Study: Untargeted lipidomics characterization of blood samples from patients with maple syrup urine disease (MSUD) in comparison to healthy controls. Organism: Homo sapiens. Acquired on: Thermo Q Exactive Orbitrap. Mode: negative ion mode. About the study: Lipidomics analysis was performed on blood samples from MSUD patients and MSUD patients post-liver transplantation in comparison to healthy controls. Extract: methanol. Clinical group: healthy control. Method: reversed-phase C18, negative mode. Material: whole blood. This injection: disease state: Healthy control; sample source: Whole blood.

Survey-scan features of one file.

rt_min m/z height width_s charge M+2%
2.43 450.299 1.8e5 5 1 -
2.43 871.405 9.3e4 3 - -
2.43 523.437 6.5e4 15 1 -
2.43 227.128 6.1e4 9 - -
2.43 436.351 6.0e4 6 - -
2.43 213.112 5.3e4 6 - -
2.43 327.190 3.7e4 6 - -
2.43 229.108 3.6e4 10 - -
2.43 165.018 3.4e4 10 - -
2.43 213.076 3.2e4 6 - -
2.43 185.101 2.2e4 4 - -
2.43 567.463 2.3e5 8 1 -
2.43 562.312 1.3e5 2 - -
2.43 411.348 1.2e5 4 - -
2.43 1003.674 1.1e5 4 1 -
2.43 419.239 1.1e5 3 - -
2.43 248.080 4.0e4 11 - -
2.43 141.091 2.0e4 21 - -
2.44 293.249 1.5e5 5 - -
2.44 159.065 4.9e4 43 - -
2.44 171.065 2.6e4 13 - -
2.45 355.285 1.6e5 4 - -
2.45 499.364 1.6e5 6 - -
2.45 669.458 9.5e4 6 - -
2.46 506.325 1.8e5 3 - -
2.46 559.471 1.7e5 4 - -
2.46 283.029 3.1e4 29 - -
2.46 287.114 2.8e4 8 - -
2.46 183.012 1.9e4 12 - -
2.48 341.270 2.4e5 4 - -
2.48 896.418 2.0e5 3 1 -
2.48 423.260 2.0e5 4 - -
2.48 327.254 2.0e5 4 - -
2.48 587.453 1.9e5 3 1 -
2.48 377.236 1.5e5 3 - -
2.48 571.436 1.4e5 9 1 -
2.48 168.988 1.3e5 4 - -
2.48 439.379 1.1e5 4 - -
2.48 378.240 1.1e5 5 - -
2.48 199.097 7.5e4 6 - -
